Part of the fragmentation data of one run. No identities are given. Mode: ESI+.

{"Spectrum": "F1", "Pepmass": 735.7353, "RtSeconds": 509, "peak_list": {"88.113": 15, "184.073": 3, "262.251": 6, "264.267": 4, "282.277": 3, "612.595": 3, "618.617": 12, "630.614": 61, "636.627": 23, "648.628": 20, "735.728": 100}}

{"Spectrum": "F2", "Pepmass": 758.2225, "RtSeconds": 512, "peak_list": {"147.065": 2, "184.071": 3, "207.030": 2, "221.082": 3, "265.015": 1, "266.997": 1, "281.051": 14, "295.097": 1, "326.965": 1, "341.019": 7, "355.069": 5, "415.038": 6, "429.087": 8, "474.996": 2, "503.109": 12, "741.181": 1, "758.223": 100}}

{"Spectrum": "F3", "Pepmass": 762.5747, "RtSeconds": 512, "peak_list": {"100.112": 11, "184.073": 95, "185.075": 15, "186.076": 9, "278.282": 14, "279.287": 8, "448.321": 5, "495.263": 7, "607.384": 9, "627.625": 7, "644.635": 11, "644.661": 4, "645.639": 100, "663.452": 21, "663.649": 22, "663.668": 5, "702.552": 6}}

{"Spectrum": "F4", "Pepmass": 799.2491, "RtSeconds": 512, "peak_list": {"59.062": 14, "184.075": 8, "462.379": 6, "670.598": 4, "670.626": 9, "799.238": 100}}

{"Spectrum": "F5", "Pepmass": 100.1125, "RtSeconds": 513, "peak_list": {"53.042": 5, "55.058": 100, "83.088": 74, "100.114": 57}}

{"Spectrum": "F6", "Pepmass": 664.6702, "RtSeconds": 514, "peak_list": {"59.062": 11, "278.282": 8, "279.287": 16, "280.290": 8, "565.557": 7, "565.575": 5, "606.612": 6, "628.639": 6, "629.536": 26, "646.641": 100}}

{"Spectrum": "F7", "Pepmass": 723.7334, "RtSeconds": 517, "peak_list": {"88.113": 23, "264.269": 13, "370.356": 2, "600.606": 5, "606.618": 22, "618.617": 60, "624.630": 44, "636.631": 23, "723.735": 100}}

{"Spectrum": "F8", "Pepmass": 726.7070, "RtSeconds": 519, "peak_list": {"59.064": 5, "88.113": 11, "165.091": 37, "308.294": 5, "310.309": 5, "369.351": 15, "557.531": 17, "621.625": 11, "639.633": 7, "658.613": 6, "709.610": 100, "726.714": 77}}

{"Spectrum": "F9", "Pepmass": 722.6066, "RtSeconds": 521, "peak_list": {"369.351": 100, "605.601": 5, "607.565": 15, "687.576": 6, "705.500": 9, "722.601": 57}}

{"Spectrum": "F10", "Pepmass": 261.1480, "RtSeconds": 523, "peak_list": {"54.992": 7, "98.976": 100, "99.980": 36, "140.002": 29, "141.002": 27, "158.996": 21, "159.030": 21, "159.998": 19, "160.034": 24, "201.032": 9, "201.053": 4, "201.061": 10, "201.069": 13, "220.060": 6, "242.974": 7}}

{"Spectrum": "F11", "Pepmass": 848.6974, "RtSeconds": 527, "peak_list": {"165.090": 1, "184.073": 6, "185.074": 1, "239.236": 1, "249.048": 1, "383.282": 4, "401.293": 5, "431.386": 13, "471.060": 1, "499.091": 1, "546.346": 2, "547.267": 1, "547.299": 1, "549.324": 1, "575.482": 2, "583.499": 1, "663.619": 2, "684.644": 1, "723.346": 3, "744.464": 1, "753.380": 3, "760.591": 2, "761.593": 9, "763.582": 1, "783.435": 2, "788.513": 1, "788.604": 2, "788.655": 1, "813.488": 1, "813.715": 1, "831.564": 6, "831.659": 2, "831.684": 1, "848.686": 100}}

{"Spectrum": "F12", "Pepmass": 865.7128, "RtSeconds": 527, "peak_list": {"184.076": 1, "682.646": 5, "721.476": 2, "724.673": 1, "780.552": 6, "783.578": 2, "803.551": 1, "805.526": 1, "805.596": 2, "806.642": 11, "807.649": 1, "865.704": 100}}

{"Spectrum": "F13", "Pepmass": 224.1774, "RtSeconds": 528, "peak_list": {"59.056": 4, "78.954": 3, "84.084": 13, "98.072": 5, "122.070": 10, "122.940": 13, "123.042": 4, "123.054": 18, "140.039": 23, "140.079": 6, "141.102": 2, "141.139": 4, "149.024": 12, "150.035": 6, "163.968": 41, "164.120": 7, "164.982": 2, "164.992": 2, "165.142": 9, "166.120": 7, "181.101": 5, "182.126": 31, "182.138": 19, "182.165": 2, "182.173": 7, "182.976": 2, "207.093": 10, "224.178": 100}}

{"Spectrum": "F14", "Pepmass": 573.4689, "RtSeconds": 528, "peak_list": {"59.063": 28, "59.076": 5, "183.195": 1, "235.051": 6, "573.463": 100}}

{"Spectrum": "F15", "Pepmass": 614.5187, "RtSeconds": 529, "peak_list": {"100.112": 31, "264.270": 35, "281.020": 3, "295.032": 2, "549.345": 2, "563.355": 4, "579.391": 2, "579.556": 2, "597.392": 3, "597.467": 2, "614.518": 100}}

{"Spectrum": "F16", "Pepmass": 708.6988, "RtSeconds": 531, "peak_list": {"59.064": 21, "264.269": 2, "268.300": 1, "269.305": 1, "591.628": 4, "608.637": 4, "609.639": 22, "632.633": 6, "650.646": 2, "706.443": 1, "708.698": 100}}

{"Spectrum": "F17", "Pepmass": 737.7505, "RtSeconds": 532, "peak_list": {"88.114": 32, "264.269": 21, "614.624": 9, "632.634": 100, "650.645": 34, "737.747": 74}}

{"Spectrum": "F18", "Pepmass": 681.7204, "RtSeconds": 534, "peak_list": {"74.099": 17, "100.111": 5, "267.271": 5, "293.212": 4, "295.266": 5, "296.266": 7, "369.364": 10, "370.360": 9, "382.344": 6, "383.344": 6, "384.333": 11, "385.337": 5, "440.201": 6, "495.268": 7, "496.270": 20, "552.338": 22, "590.619": 11, "590.641": 9, "608.382": 18, "608.399": 44, "608.631": 77, "618.611": 31, "618.664": 6, "621.527": 6, "632.650": 6, "636.618": 9, "636.648": 15, "645.648": 6, "646.576": 26, "663.642": 15, "664.453": 88, "664.478": 12, "664.583": 31, "681.721": 100}}

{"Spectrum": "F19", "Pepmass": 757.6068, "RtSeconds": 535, "peak_list": {"184.072": 43, "282.277": 11, "361.273": 13, "656.651": 5, "672.622": 100, "675.601": 4, "675.649": 12, "740.518": 26}}

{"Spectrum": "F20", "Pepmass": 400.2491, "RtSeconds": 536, "peak_list": {"74.098": 8, "88.077": 25, "88.113": 100, "339.974": 8, "383.277": 5, "400.246": 62}}

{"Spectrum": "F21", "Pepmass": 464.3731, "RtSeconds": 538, "peak_list": {"74.099": 70, "88.116": 8, "102.129": 3, "343.007": 22, "363.170": 4, "431.082": 9, "447.117": 6, "464.378": 100}}

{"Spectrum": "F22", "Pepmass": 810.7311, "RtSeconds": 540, "peak_list": {"184.073": 99, "432.351": 11, "491.406": 6, "599.500": 13, "627.530": 8, "627.589": 12, "686.643": 6, "750.626": 100, "751.513": 11, "751.583": 13, "810.736": 17}}

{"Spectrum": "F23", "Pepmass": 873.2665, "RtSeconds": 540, "peak_list": {"59.061": 3, "184.073": 25, "755.691": 10, "786.600": 52, "855.748": 5, "873.263": 100}}

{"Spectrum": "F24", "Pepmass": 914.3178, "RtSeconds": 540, "peak_list": {"83.090": 1, "100.112": 13, "100.120": 4, "599.512": 8, "854.623": 9, "879.715": 13, "879.755": 33, "879.791": 7, "914.315": 100}}

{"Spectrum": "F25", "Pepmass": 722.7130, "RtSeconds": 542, "peak_list": {"59.063": 10, "88.115": 1, "264.273": 1, "268.302": 1, "339.292": 1, "369.356": 1, "423.348": 1, "425.384": 1, "452.233": 1, "579.535": 1, "581.544": 1, "604.638": 1, "605.646": 2, "607.569": 3, "622.659": 2, "623.652": 14, "635.663": 2, "646.646": 2, "664.671": 1, "687.604": 1, "704.702": 1, "722.716": 100}}

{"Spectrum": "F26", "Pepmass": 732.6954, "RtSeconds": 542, "peak_list": {"88.113": 15, "184.072": 22, "185.079": 2, "337.285": 1, "369.349": 4, "370.353": 8, "371.356": 7, "463.394": 1, "547.331": 6, "631.657": 1, "645.604": 3, "674.627": 2, "674.647": 5, "697.597": 4, "715.583": 5, "715.615": 2, "732.697": 100}}

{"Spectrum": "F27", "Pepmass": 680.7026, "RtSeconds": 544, "peak_list": {"59.063": 11, "100.113": 2, "369.351": 5, "369.368": 2, "407.356": 2, "413.263": 3, "414.273": 6, "439.220": 3, "495.262": 10, "551.329": 12, "607.392": 12, "622.659": 2, "645.555": 2, "645.579": 2, "662.661": 13, "662.696": 4, "663.450": 40, "680.699": 100}}

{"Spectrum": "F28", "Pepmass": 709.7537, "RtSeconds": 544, "peak_list": {"88.113": 23, "264.270": 7, "268.298": 4, "354.372": 3, "429.380": 3, "604.619": 2, "604.639": 5, "622.644": 47, "646.650": 24, "664.653": 11, "709.746": 100}}

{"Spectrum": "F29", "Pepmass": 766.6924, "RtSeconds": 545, "peak_list": {"100.113": 11, "184.072": 6, "649.657": 9, "667.673": 8, "679.563": 93, "766.688": 100}}

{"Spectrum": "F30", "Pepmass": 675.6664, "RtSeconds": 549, "peak_list": {"360.352": 30, "640.628": 100, "675.666": 11}}

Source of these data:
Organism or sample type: Homo sapiens
Study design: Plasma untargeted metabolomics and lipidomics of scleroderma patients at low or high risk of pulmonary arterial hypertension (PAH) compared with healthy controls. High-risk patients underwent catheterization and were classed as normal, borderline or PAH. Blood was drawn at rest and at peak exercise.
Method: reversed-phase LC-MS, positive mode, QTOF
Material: plasma
Treatment: rest
Clinical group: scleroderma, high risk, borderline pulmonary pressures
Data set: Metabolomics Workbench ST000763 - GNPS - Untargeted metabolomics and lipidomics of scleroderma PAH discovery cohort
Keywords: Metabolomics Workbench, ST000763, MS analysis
